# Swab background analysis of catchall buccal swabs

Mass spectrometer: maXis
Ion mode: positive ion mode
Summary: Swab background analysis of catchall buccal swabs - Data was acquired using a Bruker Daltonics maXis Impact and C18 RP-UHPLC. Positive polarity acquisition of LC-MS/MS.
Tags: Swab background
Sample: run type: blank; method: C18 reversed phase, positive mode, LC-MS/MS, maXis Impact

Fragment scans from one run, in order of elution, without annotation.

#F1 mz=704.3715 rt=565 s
strong (>30%): 103.0753 149.0472 147.1037 151.0849 147.0462 355.0672
medium (5-30%): 191.1284 495.2747 671.3320 123.0835 207.0910 129.0690 191.0750 117.0919

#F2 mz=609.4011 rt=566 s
strong (>30%): 609.4016
medium (5-30%): 385.2816 103.0736 123.0837 386.2874
weak (<5%): 172.0945 91.0543 508.3587 363.1900 607.3821 101.0749 124.0861 195.1113 369.1084

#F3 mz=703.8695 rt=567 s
strong (>30%): 103.0755 147.1021 151.0840 149.0459
medium (5-30%): 475.2728 271.1430 168.1040 477.2762 172.0977 355.0760 237.0786 700.3330 451.2470 173.0951

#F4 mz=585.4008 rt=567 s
strong (>30%): 585.4031
medium (5-30%): 123.0800 271.1448 261.2236 482.3376 103.0776 163.1545 124.0859 272.1485 145.1004 243.2125 343.2526 532.3710 581.9595

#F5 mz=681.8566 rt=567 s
strong (>30%): 103.0753 147.1027 355.0690 189.0935 147.0648 151.0865 225.0435 147.0488 133.0882 389.2159 247.2026 641.3159
medium (5-30%): 123.0912 281.0513

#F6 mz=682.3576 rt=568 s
strong (>30%): 103.0762 151.0869
medium (5-30%): 299.0607 147.1029 149.0465 363.1947 407.2293 189.0961 195.1108 123.0901 148.0535 167.0547 569.2241 147.0486

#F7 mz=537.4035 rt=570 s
strong (>30%): 359.2687
medium (5-30%): 360.2718 149.0715 123.0806 481.3394 361.2722 482.3451
weak (<5%): 151.0855 150.0763

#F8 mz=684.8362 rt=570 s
strong (>30%): 684.8389
medium (5-30%): 103.0756 149.0758 407.2178 147.1045 451.2487 671.2700 133.0861 629.2028 221.0879 359.0195 237.0776 151.0852 235.1528

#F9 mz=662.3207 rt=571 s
strong (>30%): 662.3233
medium (5-30%): 103.0758 124.0865 348.1812 403.1964 149.0444 239.0950 359.2677 301.1627 503.2772
weak (<5%): 477.2627 660.4696 148.1046 481.3412

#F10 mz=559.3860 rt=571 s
strong (>30%): 559.3865
weak (<5%): 154.9353 381.2496 384.3387 556.4304 557.4325 227.1218 313.2162 318.0056 557.7325 557.3900 101.0809 190.9074 221.0062

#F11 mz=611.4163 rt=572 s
strong (>30%): 611.4162
medium (5-30%): 609.4030
weak (<5%): 413.3090 534.3841 591.4351 91.0676 135.1167 152.0993 412.3030 383.2131 230.1672 367.1401 274.1693 356.2320

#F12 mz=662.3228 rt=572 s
strong (>30%): 662.3232
medium (5-30%): 103.0753 149.0434 359.2665
weak (<5%): 124.0868 643.2426 147.1011 237.0740 167.0558 363.2019 389.2130 147.0660 249.0731 657.7413

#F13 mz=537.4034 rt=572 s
strong (>30%): 359.2684 360.2715
medium (5-30%): 123.0804 149.0713 481.3399 361.2791 151.0859 535.3149 150.0742 124.0829 482.3456
weak (<5%): 177.0671

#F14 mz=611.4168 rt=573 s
strong (>30%): 611.4166
medium (5-30%): 609.4019
weak (<5%): 534.3609 231.1162 184.8901 147.0467 95.0859 146.9166 254.2352 411.3040 608.9751 363.2495 175.0912 157.0378

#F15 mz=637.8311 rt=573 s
strong (>30%): 103.0759 101.0709 147.1030 149.0433 355.0706
medium (5-30%): 151.0865 299.0610 433.2509 148.1024 345.1807 600.2154 225.0409 407.2162 207.0298

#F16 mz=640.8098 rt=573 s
strong (>30%): 640.8102
medium (5-30%): 103.0763 147.1031 129.0695 147.0653 281.1109
weak (<5%): 239.0927 363.1949 149.0484 355.0700 151.0859 319.1706 249.0823 301.1595

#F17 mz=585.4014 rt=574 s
strong (>30%): 585.4027
weak (<5%): 124.0871 219.1754 407.2599 558.0148 490.3729 417.2128 475.9890

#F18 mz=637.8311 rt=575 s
strong (>30%): 103.0757 149.0476 147.0461 281.0484
medium (5-30%): 124.0851 523.2227 191.0718 176.0685 627.3098 237.0781 239.0939 129.0716 207.0359 635.4139

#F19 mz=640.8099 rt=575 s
strong (>30%): 640.8095
medium (5-30%): 103.0765 151.0850 147.1014 151.0439 389.2151 239.0937 585.3998
weak (<5%): 434.2391 597.3041 149.0470 586.4019 89.0600 237.0680

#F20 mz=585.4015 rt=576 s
strong (>30%): 585.4012
weak (<5%): 124.0875 271.1450 123.0810 407.2671 583.4351 411.2978 558.0217 509.3644 583.2728 149.1347 434.7175 297.1499 513.0952

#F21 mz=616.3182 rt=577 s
strong (>30%): 103.0753 149.0450 147.1021 239.0956 104.0798 355.0697 597.3046 221.0833
medium (5-30%): 147.0638 167.0535 225.0474 299.0656 249.0802 599.2208

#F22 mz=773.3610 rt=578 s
strong (>30%): 773.3612
medium (5-30%): 103.0773 117.0885 770.4525
weak (<5%): 770.3934 311.0981 193.1149 147.1001 121.0630 233.1751 247.2113 251.1104 438.2941 285.0076

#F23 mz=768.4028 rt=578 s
strong (>30%): 103.0760 147.1015 768.4000 147.0472 299.0635
medium (5-30%): 237.0812 117.0937 191.1285 369.1210 203.1290 311.0977 149.0453 177.0381 225.0483

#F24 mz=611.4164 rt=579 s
strong (>30%): 611.4171
weak (<5%): 609.4009 609.3638 433.2838 124.0843 609.4407 601.1172

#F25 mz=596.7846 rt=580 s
strong (>30%): 596.7845
medium (5-30%): 103.0758 315.1763 553.2842 355.0692 399.3073 123.0826 363.2041 359.2707 151.0468 104.0817
weak (<5%): 345.1818 275.1429 239.0944

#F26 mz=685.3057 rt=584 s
strong (>30%): 685.3068
medium (5-30%): 190.1232 485.0894 101.0734 123.0950 254.1466 150.0710 371.2415 146.0912 683.4332 131.1049 276.1893 147.1018 207.7855

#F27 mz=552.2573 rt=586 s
strong (>30%): 271.1534 552.2571 373.2826
medium (5-30%): 550.6278 149.0720 239.0953 149.0467 103.0757 333.2825 272.1550 114.0939 241.0911 495.3604 319.1711

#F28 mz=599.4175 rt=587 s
strong (>30%): 599.4169
weak (<5%): 254.0959 237.0867 315.1800 597.4965 401.3136 123.0818 597.4307 597.3696 121.0981 227.2149 597.2826 486.4743 112.0812

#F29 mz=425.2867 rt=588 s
strong (>30%): 425.2858
medium (5-30%): 163.1099 87.0471 172.1064 121.1046 295.0433 225.0473 255.1062 423.3393 177.1308 255.2096 365.0823 145.1101 270.1056

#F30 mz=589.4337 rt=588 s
strong (>30%): 587.4164
medium (5-30%): 533.3707 271.1448 150.0727 254.1040 123.0816 412.2948 149.0711 245.2234
weak (<5%): 179.1848 411.3001 343.2381 119.0849

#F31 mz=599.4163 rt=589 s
strong (>30%): 599.4169
weak (<5%): 89.0638 409.3107 531.0294 175.0545 597.3378 315.1883 275.9581 123.0794 227.1309 359.2574 590.2819 297.1760 384.7443

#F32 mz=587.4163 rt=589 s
strong (>30%): 587.4150
medium (5-30%): 287.1826 149.0691 95.0840 123.0786 411.3027 584.8589 245.2213 254.0943 558.0162 585.4801 81.0708 329.2214 585.4112

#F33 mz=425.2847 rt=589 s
strong (>30%): 425.2868
medium (5-30%): 186.1142 254.0978 101.0610 423.3441 399.1816 379.1589 209.0887 211.2013 138.1400 183.1641 233.1965 361.1573 362.2084

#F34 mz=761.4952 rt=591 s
strong (>30%): 761.4946
medium (5-30%): 102.0689 103.0747 177.1157 759.3438 225.0384 349.1842 495.2644 583.3806 563.3768 363.1995 670.4377 187.1273 189.0978

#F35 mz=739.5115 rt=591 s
strong (>30%): 123.0921 271.1444 387.3397 475.2683 476.2746 149.0740 146.0974
medium (5-30%): 388.3389 102.0667 737.4390 613.4329 736.4809 327.2070 495.2708

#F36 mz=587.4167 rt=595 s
strong (>30%): 587.4174
medium (5-30%): 413.3129
weak (<5%): 535.3829 558.0180 585.4316 254.0993 149.0709 571.1425 411.3032 390.3217 392.0479 540.2090 267.2101 310.3203

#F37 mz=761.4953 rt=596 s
strong (>30%): 761.4934
medium (5-30%): 103.0765 147.1027 151.0843 147.0476 173.0958 331.2122 188.0995 149.0863 133.0864
weak (<5%): 349.1897 299.0618 191.0712 222.8071

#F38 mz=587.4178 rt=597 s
strong (>30%): 587.4172
weak (<5%): 558.0139 413.3170 511.3705 559.0203 583.1021

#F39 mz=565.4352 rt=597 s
strong (>30%): 387.3001 149.0717 388.3036
medium (5-30%): 123.0810 509.3721 151.0891 510.3721
weak (<5%): 124.0844 389.3054 563.4512

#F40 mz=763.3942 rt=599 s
strong (>30%): 761.4949 147.1019 103.0760 151.0843 147.0482 759.3768 496.2713 225.0370 199.0917 763.3895 173.0979 251.1099 177.1100
medium (5-30%): 249.0807

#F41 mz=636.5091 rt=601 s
strong (>30%): 413.3159 535.3860 414.3188
medium (5-30%): 591.4501 536.3896 123.0795 537.3931 272.1488 592.4504 315.2052 357.2538 149.0664 259.1411 329.2189

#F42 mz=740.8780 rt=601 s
strong (>30%): 103.0761 225.0451 147.1019 102.0682 168.1079 451.2473 325.0862 149.0430 129.0710 133.0856
medium (5-30%): 738.3616 738.0345 323.1033 151.0843

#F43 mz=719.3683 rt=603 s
strong (>30%): 147.1026 103.0759 173.0965 133.0854 147.0461 240.0923 356.0693 451.2519 221.0876
medium (5-30%): 151.0830 435.2359 129.0719 257.0903 672.3293

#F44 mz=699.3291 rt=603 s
strong (>30%): 699.3330
medium (5-30%): 103.0769 407.2269 613.4333 147.1025 102.0689 239.0959 167.0559 221.0773 299.0621 151.0829 614.4380
weak (<5%): 159.0977 301.1689

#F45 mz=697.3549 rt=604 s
strong (>30%): 103.0758 613.4354 239.0952 149.0464 109.0770
medium (5-30%): 129.0771 147.1031 89.0620 246.1257 104.0779 111.0418 221.0844 145.0704 225.0423

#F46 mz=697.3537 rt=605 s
strong (>30%): 103.0763 147.1024 147.0499 167.0549
medium (5-30%): 694.6770 225.0402 433.2327 149.0447 597.3113 643.2578 613.4345 173.0989 133.0889 189.0942

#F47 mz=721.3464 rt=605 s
strong (>30%): 721.3439
medium (5-30%): 103.0765 173.0987 151.0898 147.0653 301.0536 360.0388 190.1162 219.1131 719.3734 689.4172 225.0401 364.2626 183.1078

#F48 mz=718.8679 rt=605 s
strong (>30%): 147.1020 151.0827 103.0774 167.0578 149.0476 195.1071 212.1408 133.0931 173.0993 447.3243 239.0994 433.2423 101.0731 145.0690

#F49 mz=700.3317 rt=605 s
strong (>30%): 700.3329
medium (5-30%): 103.0763 147.1023 151.0885 613.2579 671.3358 225.0448 641.3165 569.2148 207.0871 74.9144 173.0999 115.0761 207.0356

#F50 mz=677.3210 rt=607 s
strong (>30%): 677.3180
medium (5-30%): 103.0752 117.0952 147.0487 221.0847 167.0557 239.0989 149.0446 222.0838 133.0829 345.1881 389.2202 147.0640 148.1042

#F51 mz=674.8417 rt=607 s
strong (>30%): 103.0744 239.0948 672.3003
medium (5-30%): 145.0687 221.0853 147.0504 167.0532 309.0471 222.0876 147.1014 345.1873 195.0533 311.0990 407.2371

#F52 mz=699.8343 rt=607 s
strong (>30%): 699.8344
medium (5-30%): 103.0746 151.0828 221.0828 225.0435 117.0920 495.2775 149.0442 173.1037 147.0616 147.0996 193.1254 104.0840 239.1269

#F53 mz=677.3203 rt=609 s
strong (>30%): 677.3193
medium (5-30%): 103.0764 225.0475 149.0460 221.0836 673.2441
weak (<5%): 147.0656 671.2531 147.0987 167.0576 658.2925 250.0896 641.2724 292.1445

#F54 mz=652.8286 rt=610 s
strong (>30%): 103.0751 147.1024 239.1002
medium (5-30%): 643.2620 413.3112 147.0479 221.0816 167.0536 226.0444 238.0890 628.3265 207.0309 149.0475 301.1596

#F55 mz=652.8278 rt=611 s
strong (>30%): 103.0762 413.3150 239.0961 363.2014 355.0750 149.0440 221.0862 225.0432 295.1005 151.0853 207.0349 319.1720 299.0493 147.0485

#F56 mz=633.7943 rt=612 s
strong (>30%): 633.7953
medium (5-30%): 103.0774 239.0950 287.1504 413.3135 240.0887 577.4244 221.0852 221.1249 225.0423 473.3565 104.0774 174.0775 344.9718

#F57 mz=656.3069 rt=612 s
strong (>30%): 656.3090
medium (5-30%): 103.0761 147.0659 627.2991 109.0998 654.5675 430.3008 150.0469 477.2681 239.0882 266.0711 181.0662 145.0743 509.0915

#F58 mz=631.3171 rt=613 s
strong (>30%): 532.4095 103.0746 149.0457 239.0911 219.1773 221.0879 628.4582 325.0722 533.4153 233.1180 629.4543 104.0802 553.2839 147.1026

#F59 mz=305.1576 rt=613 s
strong (>30%): 305.1562
medium (5-30%): 303.1431 212.2402 269.2295 196.1128 200.1116 267.1815 288.2465 175.0758 97.0680 157.1030 113.0580 303.1690 185.0934

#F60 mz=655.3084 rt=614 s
strong (>30%): 147.1052 303.1652 103.0765 167.0627 140.0914 653.3848 150.0543 319.2094 134.0951 382.2921 254.1078 291.1397 359.0246 428.3336

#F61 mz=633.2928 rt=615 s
strong (>30%): 633.2919 631.4877 630.4845 219.1752
medium (5-30%): 412.3226 221.0866 98.1002 239.0998 377.2168 363.1936 112.0771 299.0721 222.1106 265.0863

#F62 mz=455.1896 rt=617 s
strong (>30%): 455.1878
medium (5-30%): 194.0827 312.2676 173.0796 141.1288 336.2320 291.0888 453.2594 290.1195 131.0892 394.2126 452.2590 213.1071 408.4229

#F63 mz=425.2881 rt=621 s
strong (>30%): 425.2875
medium (5-30%): 135.1195 197.1750 69.0191 395.3663 370.3098 281.1317 257.0587 263.1444 315.3211 343.2571 423.4321 114.0899 345.1789

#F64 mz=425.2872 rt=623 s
strong (>30%): 425.2866
medium (5-30%): 423.1962 159.1205 172.0978 250.1818 170.9623 133.9801 167.0800 217.1507 301.1367 143.0817 336.1812 200.0864 196.1100

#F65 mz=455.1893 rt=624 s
strong (>30%): 455.1899
medium (5-30%): 172.0990 101.0772 226.1976 257.0875 171.0014 239.0628 232.1387 178.1196 349.1799 452.2517 197.1277 200.1371 350.2469

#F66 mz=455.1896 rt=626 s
strong (>30%): 455.1902
medium (5-30%): 453.4069 87.0436 212.1681 175.1155 326.1991 254.7658 148.0858 394.1834 303.1136 451.5241 169.0984 265.1416
weak (<5%): 413.2107

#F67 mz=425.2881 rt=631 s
strong (>30%): 425.2877
medium (5-30%): 173.1052 172.1000 101.0632 356.2893 276.7850 141.0556 128.9809 254.1014 265.1058 149.0599 150.9788 263.1380 194.0829

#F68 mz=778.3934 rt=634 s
strong (>30%): 103.0761 147.1014 355.0722 151.0853
medium (5-30%): 147.0669 254.1310 733.6898 104.0814 404.8345 164.0993 470.3979 239.0970 615.1450 177.0384

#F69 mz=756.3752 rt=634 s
strong (>30%): 103.0765 299.0630 219.0895 254.1034 144.0750 91.0203 129.0710 147.0988 151.0899 191.1292 714.3353 168.1016 670.4587 146.0966

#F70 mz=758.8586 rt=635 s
strong (>30%): 758.8550
medium (5-30%): 103.0770 147.1002 473.9745 149.0449 239.0958 151.0839 71.9448 227.1428 313.1565 301.1774 590.4171 738.5113 147.0420

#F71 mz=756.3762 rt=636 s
strong (>30%): 103.0751 217.1249 147.1016
medium (5-30%): 281.0545 89.0638 192.9788 241.0922 715.3540 425.2259 687.3036 177.0454 374.8564 172.0951 188.1021

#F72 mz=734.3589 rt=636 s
strong (>30%): 103.0750 147.1036 189.1008 151.0818 147.0478 149.0474 240.0912 319.1803 357.0807 142.0938 407.2180 233.1843 249.0803 299.0580

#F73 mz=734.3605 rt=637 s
strong (>30%): 103.0744 451.2508 147.0475 149.0427 188.0994 221.0891 101.0950 172.0998 273.2006 341.0223
medium (5-30%): 147.1012 360.0346 339.1726 202.1159

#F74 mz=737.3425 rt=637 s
strong (>30%): 737.3415 103.0762
medium (5-30%): 173.0978 221.0894 149.0620 239.0946 699.4746 124.0852 131.0890 147.1047 186.1223 227.0427 241.0521 433.2581

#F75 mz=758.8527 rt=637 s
strong (>30%): 758.8514
medium (5-30%): 103.0753 756.8788 235.1558 299.0675 225.1069 94.0631 129.0684 355.0746 705.0024 217.1221 300.0640 451.2458 489.7422

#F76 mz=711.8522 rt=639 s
strong (>30%): 299.0608 149.0420 246.1256 103.0757 709.6647 363.1968 123.0951 354.8677 225.0439 239.0914 146.0985 283.1349 167.0570 89.0591

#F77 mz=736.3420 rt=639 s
strong (>30%): 736.3387
medium (5-30%): 103.0750 225.0381 734.3654 319.1805 221.0856 615.1446 115.0708 733.8480 389.2109 235.1577 671.3420 731.3111 210.1135

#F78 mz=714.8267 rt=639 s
strong (>30%): 714.8265
medium (5-30%): 173.0993 239.0944 207.0898 701.3049 231.1215 319.1805 149.0475 151.0836 225.0412 221.0861 265.1086 149.0887 90.0649

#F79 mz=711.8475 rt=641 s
strong (>30%): 239.0921 225.0393 147.1019 299.0573 227.0440 311.0912 167.0560 117.0972 232.1321 111.0752 207.7884 148.1023 103.0741 319.1747

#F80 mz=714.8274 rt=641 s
strong (>30%): 714.8265
medium (5-30%): 103.0773 225.0423 221.0876 299.0592 167.0611 120.0545 129.0573 124.0830 452.2689 129.0732 577.2452 237.0838 230.1341

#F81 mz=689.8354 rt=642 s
strong (>30%): 239.0981 103.0754 149.0489 221.0809 147.0993 459.2232 151.0553 271.0394 222.0894 240.0948 310.3343 300.0659 191.0724 531.0661

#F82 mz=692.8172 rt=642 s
strong (>30%): 692.8159
medium (5-30%): 103.0736 239.0924 147.0468 193.1238 167.0532 687.2987 102.0689 147.0734 149.0450 173.1552 90.9785 672.1426 224.1118

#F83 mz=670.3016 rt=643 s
strong (>30%): 670.2995
medium (5-30%): 149.0436 225.0423 363.1931 235.1072 232.1273 163.0592 146.0721 592.3612 650.3338 668.5273 151.0237 243.1311 435.2361

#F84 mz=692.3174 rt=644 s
strong (>30%): 692.3154
medium (5-30%): 227.0340 103.0772 207.0240 299.0639 240.0932 221.0835 145.0862 657.2781 149.0445 335.2590 407.2180 147.0791 171.0946

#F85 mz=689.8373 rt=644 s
strong (>30%): 103.0735 147.1010 232.1170 167.0569 225.0436 89.0432 671.3277 433.2272 658.2877 239.0921 359.0282 151.0833 133.0885 98.9219

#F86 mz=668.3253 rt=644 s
strong (>30%): 225.0436 149.0468 167.0540 103.0750 115.0836 117.0757 248.1040 305.1516 622.0427 321.7039 651.5461 642.8265 117.0198 509.2858

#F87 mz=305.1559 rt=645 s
strong (>30%): 305.1572
medium (5-30%): 303.1413 87.0489 179.1263 139.0577 107.0473 183.0995 149.0960 177.1282 199.0748 288.1076 137.1372 191.0834 247.2215

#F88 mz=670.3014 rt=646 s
strong (>30%): 670.2997
medium (5-30%): 110.0508 433.2304 667.3926 103.0777 319.1733 599.2307 299.0608 597.3157 242.0997 509.2553 150.0524 151.0860 473.3084

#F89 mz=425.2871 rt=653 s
strong (>30%): 425.2885
medium (5-30%): 172.0960 101.0594 281.1346 173.9935 277.1419 282.7336 367.1367 356.1986 188.1020 179.0386 322.0467 423.2098 236.1357

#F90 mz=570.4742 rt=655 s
strong (>30%): 124.0873
medium (5-30%): 123.0897 125.0827 122.0693 126.0664 82.9886 165.1017 189.1590 444.2901
weak (<5%): 187.1464 186.1224 566.3444

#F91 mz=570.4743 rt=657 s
strong (>30%): 124.0876
medium (5-30%): 123.0900 313.2023 125.0661 124.0365 165.0965 126.0842 281.1744 124.0166 131.0731 567.4613 568.4847 162.0325 528.5035
